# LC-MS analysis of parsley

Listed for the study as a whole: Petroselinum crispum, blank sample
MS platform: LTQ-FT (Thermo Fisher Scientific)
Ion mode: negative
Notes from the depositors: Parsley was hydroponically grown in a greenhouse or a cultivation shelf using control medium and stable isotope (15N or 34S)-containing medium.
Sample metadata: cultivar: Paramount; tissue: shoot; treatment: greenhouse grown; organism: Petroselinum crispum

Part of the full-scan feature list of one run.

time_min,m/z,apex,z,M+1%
60.94,564.156,2.3e4,2,60
61.04,586.151,2.1e4,-,-
61.22,651.135,3.1e4,1,29
61.58,933.339,4.7e4,1,49
61.81,793.436,8.2e4,1,40
61.81,839.442,1.9e4,1,56
61.95,855.385,9.8e4,1,36
61.95,809.381,2.2e4,1,38
62.36,557.260,4.2e4,1,26
62.67,1110.515,4.1e4,1,62
62.81,242.176,2.2e4,1,12
63.54,269.046,6.2e4,1,14
64.00,761.208,4.2e4,1,44
64.09,751.260,2.5e4,1,35
64.22,910.437,2.4e4,1,42
64.45,703.166,6.3e4,1,32
64.49,1114.536,2.5e4,1,62
64.72,617.166,2.4e4,1,35
64.95,761.208,3.0e4,1,44
65.19,363.181,2.6e4,1,14
65.33,883.425,2.2e4,1,43
65.37,703.166,5.1e4,1,35
65.61,647.328,8.3e4,1,29
65.83,1114.536,1.9e4,1,57
65.93,1025.499,2.2e4,1,52
66.16,925.436,2.5e4,1,47
66.59,1014.484,7.0e4,1,47
66.59,859.281,2.9e4,1,46
66.59,1032.494,2.3e4,1,53
66.87,693.333,3.7e4,1,32
67.11,703.166,1.9e4,1,37
67.21,926.468,2.6e4,1,48
67.30,803.406,2.5e4,1,41
67.35,953.431,3.5e4,1,51
67.68,883.417,4.0e4,1,45
67.73,632.301,3.6e4,1,26
67.87,839.436,2.0e4,1,48
69.31,695.349,3.6e4,1,31
69.41,1030.515,2.4e4,1,42
69.45,952.483,5.1e4,1,46
70.07,613.323,3.1e4,1,34
70.12,632.301,4.3e4,1,33
70.41,548.243,6.7e4,1,25
70.70,952.483,3.9e4,1,46
70.79,646.316,1.0e5,1,33
71.02,289.108,6.0e4,1,14
71.68,923.312,5.6e4,1,50
72.15,397.135,2.7e4,1,13
72.15,711.336,1.8e4,1,34
72.47,423.252,2.1e4,-,-
72.86,650.144,5.4e4,-,-
73.36,485.276,9.4e4,1,23
73.36,507.297,3.4e4,1,29
73.36,252.075,3.2e4,1,20
73.36,1017.563,2.2e4,1,59
73.36,249.186,1.9e4,1,15
73.48,737.353,9.5e4,1,48
73.56,675.359,5.1e4,1,36
73.72,503.150,7.1e4,1,34
73.72,1060.216,2.9e4,1,68
73.76,581.603,2.1e4,-,-
73.76,526.214,2.1e4,-,-
73.76,650.025,2.0e4,-,-
73.80,474.262,2.3e4,1,29
74.18,220.147,3.6e4,1,12
74.23,221.155,6.6e4,1,16
74.27,221.155,5.3e4,1,20
74.27,609.341,2.2e4,1,39
74.31,236.106,8.5e4,1,9
74.31,220.147,3.6e4,1,12
74.43,779.457,2.5e4,1,49
74.52,531.281,8.2e4,1,22
74.60,251.072,5.6e4,-,-
74.98,474.262,9.8e4,1,22
75.17,251.072,3.3e4,-,-
75.36,251.072,3.0e4,-,-
75.41,562.315,5.9e4,1,25
75.55,964.446,2.0e4,1,50
75.96,649.141,4.4e4,1,30
76.14,641.354,5.8e4,1,34
76.23,833.443,7.3e4,1,41
76.42,677.375,9.2e4,1,32
76.89,713.259,7.5e4,1,36
77.42,505.280,8.1e4,1,25
77.96,723.380,5.1e4,1,31
78.05,533.297,8.9e4,1,24
78.37,279.233,3.2e4,1,21
78.98,605.151,8.7e4,1,26
78.98,649.141,6.5e4,1,24
79.12,433.260,2.4e4,1,23
79.55,397.136,2.4e4,1,16
79.64,1130.661,6.1e4,1,58
79.72,953.563,4.2e4,1,46
79.72,279.233,2.4e4,1,19
79.86,605.151,6.0e4,1,27
79.86,649.141,4.3e4,1,28
80.10,853.422,4.9e4,1,43
80.20,483.273,3.1e4,1,22
80.53,504.310,4.8e4,1,23
80.91,649.141,3.4e4,1,28
81.14,513.307,8.0e4,1,25
81.14,277.218,2.1e4,1,17
81.38,653.375,8.0e4,1,30
81.57,824.544,2.7e4,1,44
81.76,605.151,4.5e4,-,-
81.76,649.141,3.2e4,1,28
81.89,452.279,2.0e4,1,20
81.98,1083.663,6.0e4,1,53
82.39,709.228,8.0e4,1,37
82.39,559.312,5.6e4,1,27
82.83,655.370,2.7e4,1,34
83.13,863.494,4.0e4,1,50
83.37,371.223,3.1e4,1,22
83.41,884.528,1.9e4,1,51
83.58,905.562,5.5e4,1,41
83.58,255.233,2.3e4,1,19
84.79,741.406,3.3e4,1,39
84.79,695.401,3.1e4,1,34
84.98,540.331,2.8e4,1,23
85.33,605.151,6.3e4,-,-
85.33,649.141,3.6e4,-,-
85.62,841.495,3.7e4,1,44
85.62,795.490,2.3e4,1,44
85.97,478.294,4.3e4,1,22
86.06,773.432,5.1e4,1,39
86.06,695.401,2.2e4,1,36
86.30,561.328,9.1e4,1,26
86.30,515.323,2.0e4,1,28
86.55,681.385,4.5e4,1,32
87.02,1035.662,5.9e4,1,48
87.86,566.346,5.3e4,1,24
88.15,605.151,6.6e4,1,26
88.15,649.141,3.5e4,1,26
89.43,685.380,4.8e4,1,33
89.63,459.275,2.0e4,1,29
89.82,566.346,8.2e4,1,25
89.82,785.432,2.2e4,1,38
90.46,537.328,1.9e4,1,22
90.99,483.273,2.0e4,1,22
91.18,650.404,1.9e4,1,33
91.23,753.407,2.0e4,1,39
91.91,870.493,4.3e4,1,27
92.06,869.489,9.9e4,-,-
92.59,711.396,2.5e4,1,40
92.74,927.496,2.2e4,1,50
94.83,605.152,4.3e4,1,27
95.25,715.383,5.3e4,1,38
95.30,447.224,2.5e4,1,20
95.39,1405.830,2.2e4,1,78
95.76,605.152,6.2e4,1,21
95.76,649.141,2.0e4,1,34
95.95,691.406,5.3e4,1,39
96.04,663.427,1.9e4,1,37
97.19,845.485,2.0e4,1,47
97.70,326.225,1.9e4,1,20
97.79,845.484,5.8e4,1,51
98.40,845.484,4.6e4,1,50
98.44,823.485,2.3e4,1,48
99.32,661.411,1.9e4,-,-
99.46,821.469,2.8e4,1,46
99.50,801.516,1.9e4,1,45
99.55,681.422,6.1e4,1,37
99.68,727.427,4.1e4,1,37
100.09,739.427,2.7e4,1,41
100.13,921.528,2.3e4,1,24
100.17,407.266,2.2e4,1,18
100.17,811.441,2.0e4,1,38
100.26,447.252,9.9e4,1,21
100.26,785.469,4.4e4,1,39
100.26,743.486,4.0e4,1,42
100.38,997.575,2.2e4,1,42
100.42,649.142,1.9e4,-,-
100.67,743.414,4.4e4,1,43
100.71,821.469,8.0e4,1,44
100.80,677.406,6.4e4,1,41
101.00,893.512,2.3e4,-,-
101.54,821.469,2.8e4,1,38
101.62,761.485,2.4e4,1,41
101.79,407.266,4.2e4,1,16
101.79,409.333,2.0e4,1,20
101.83,519.337,2.0e4,-,-
102.08,871.521,3.1e4,1,46
102.16,725.464,6.2e4,1,41
102.29,807.491,2.3e4,1,49
102.33,805.475,6.8e4,1,41
102.33,759.469,3.5e4,1,41
102.58,847.501,6.6e4,1,51
102.70,605.241,2.4e4,1,35
102.83,755.459,2.3e4,1,41
103.00,761.597,2.0e4,-,-
103.08,411.348,2.7e4,1,23
103.20,1001.869,2.1e4,-,-
103.30,954.861,2.0e4,-,-
103.38,429.214,2.0e4,1,13
103.64,727.479,3.5e4,-,-
103.64,453.271,3.2e4,1,20
103.72,407.266,3.5e4,-,-
103.97,707.417,2.7e4,1,41
103.97,645.417,2.2e4,1,37
104.02,661.411,3.5e4,1,44
